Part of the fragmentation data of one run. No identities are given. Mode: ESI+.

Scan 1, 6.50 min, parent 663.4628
	177.1168 <47>
	239.0480 <76>
	254.0748 <50>
	255.0882 <123>
	256.0833 <63>
	282.0440 <81>
	291.0497 <48>
	300.0553 <134>
	344.9924 <42>
	360.2348 <80>
	409.0833 <261>
	410.0775 <76>
	413.2610 <93>
	660.4205 <50>
	661.4215 <50>
	663.4621 <1000>

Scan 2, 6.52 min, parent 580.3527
	155.0693 <62>
	257.1044 <64>
	301.1393 <477>
	302.1431 <97>
	325.2172 <118>
	326.2085 <73>
	327.2231 <128>
	329.2015 <107>
	476.2365 <60>
	493.3272 <67>
	577.3354 <66>
	577.4083 <78>
	578.4113 <79>
	580.3510 <1000>

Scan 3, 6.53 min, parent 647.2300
	234.0162 <21>
	305.9977 <26>
	317.0636 <24>
	342.0680 <30>
	343.0822 <23>
	363.0701 <52>
	376.0551 <28>
	386.0598 <33>
	405.0734 <30>
	461.1372 <42>
	486.1342 <24>
	499.1809 <28>
	500.1472 <23>
	502.1615 <566>
	503.1655 <158>
	504.1766 <188>
	505.1771 <57>
	506.1664 <55>
	519.1198 <23>
	520.1243 <29>
	545.1727 <38>
	546.1527 <159>
	547.1526 <82>
	548.1650 <83>
	601.2339 <30>
	645.2212 <1000>
	645.3040 <63>
	647.2329 <539>

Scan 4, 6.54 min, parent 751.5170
	747.5578 <65>
	748.5746 <70>
	749.4444 <59>
	751.5154 <1000>

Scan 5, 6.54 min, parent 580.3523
	213.0725 <103>
	255.0917 <177>
	301.1417 <902>
	302.1429 <193>
	325.2211 <229>
	329.2077 <270>
	329.2456 <106>
	537.2505 <242>
	538.2358 <160>
	577.3358 <105>
	577.4194 <124>
	580.3508 <1000>

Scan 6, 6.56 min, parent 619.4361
	107.0494 <61>
	125.9918 <58>
	172.0789 <154>
	195.0056 <99>
	212.0309 <265>
	238.0096 <82>
	286.9373 <57>
	301.1395 <49>
	311.0992 <453>
	313.2161 <76>
	329.2466 <47>
	339.0993 <54>
	351.9587 <45>
	352.0604 <149>
	357.1044 <325>
	358.1035 <57>
	393.9715 <51>
	451.1274 <147>
	475.9872 <63>
	477.9890 <48>
	479.1234 <54>
	497.1326 <795>
	497.1947 <48>
	498.1380 <59>
	540.0051 <119>
	558.0143 <55>
	617.3995 <57>
	619.4368 <1000>

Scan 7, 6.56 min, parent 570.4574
	147.0772 <175>
	149.0926 <227>
	177.1132 <187>
	233.1878 <205>
	266.1642 <197>
	277.2185 <323>
	279.1527 <193>
	301.1399 <494>
	313.2117 <558>
	315.1866 <309>
	315.2289 <383>
	315.2860 <313>
	316.2357 <203>
	317.1687 <277>
	359.2052 <227>
	371.2270 <179>
	471.3304 <315>
	491.1665 <631>
	492.1701 <231>
	553.4312 <631>
	554.4358 <432>
	570.4552 <1000>

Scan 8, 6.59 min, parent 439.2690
	95.0866 <87>
	121.0691 <60>
	123.0814 <241>
	133.0836 <96>
	137.0961 <104>
	155.0935 <58>
	163.1494 <83>
	165.0881 <81>
	177.1098 <52>
	221.1904 <1000>
	222.1920 <144>
	235.2130 <55>
	239.1490 <124>
	259.2066 <53>
	277.2186 <76>
	315.1804 <165>
	316.1790 <61>
	319.2217 <224>
	320.2313 <50>
	421.2515 <73>
	421.3509 <193>
	439.2700 <215>

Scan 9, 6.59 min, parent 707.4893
	169.0993 <73>
	205.1226 <46>
	216.1819 <47>
	307.2291 <50>
	308.2334 <72>
	707.4906 <1000>

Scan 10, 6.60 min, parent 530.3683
	121.0649 <199>
	133.0862 <48>
	147.0811 <31>
	163.1098 <42>
	165.0899 <120>
	166.0907 <41>
	178.1217 <66>
	233.1906 <130>
	254.0993 <71>
	277.0666 <161>
	277.2181 <44>
	278.0688 <33>
	279.0614 <40>
	279.1526 <45>
	295.0754 <44>
	313.2109 <46>
	315.1778 <161>
	316.1849 <37>
	427.3045 <316>
	428.3076 <61>
	459.3138 <35>
	491.1631 <85>
	510.4088 <33>
	527.2943 <44>
	527.4351 <47>
	528.2979 <57>
	528.3502 <31>
	530.3685 <1000>

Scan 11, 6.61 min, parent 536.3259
	131.0834 <113>
	179.0682 <68>
	203.1819 <116>
	274.0943 <67>
	285.1772 <71>
	337.1618 <72>
	365.1335 <119>
	533.3033 <172>
	533.3829 <148>
	534.3229 <178>
	534.3909 <101>
	536.3287 <1000>

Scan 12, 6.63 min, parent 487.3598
	117.0695 <72>
	133.0866 <73>
	143.0869 <70>
	149.0224 <68>
	211.1444 <41>
	254.1046 <74>
	281.2358 <43>
	283.2402 <60>
	291.2073 <48>
	293.2175 <63>
	309.2191 <86>
	311.2356 <50>
	401.1202 <59>
	453.2901 <64>
	469.1823 <85>
	485.2909 <110>
	487.3599 <1000>

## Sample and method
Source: Cyanobacteria
Acquired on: maXis
Data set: Cyanobacteria Plate 32 33 34
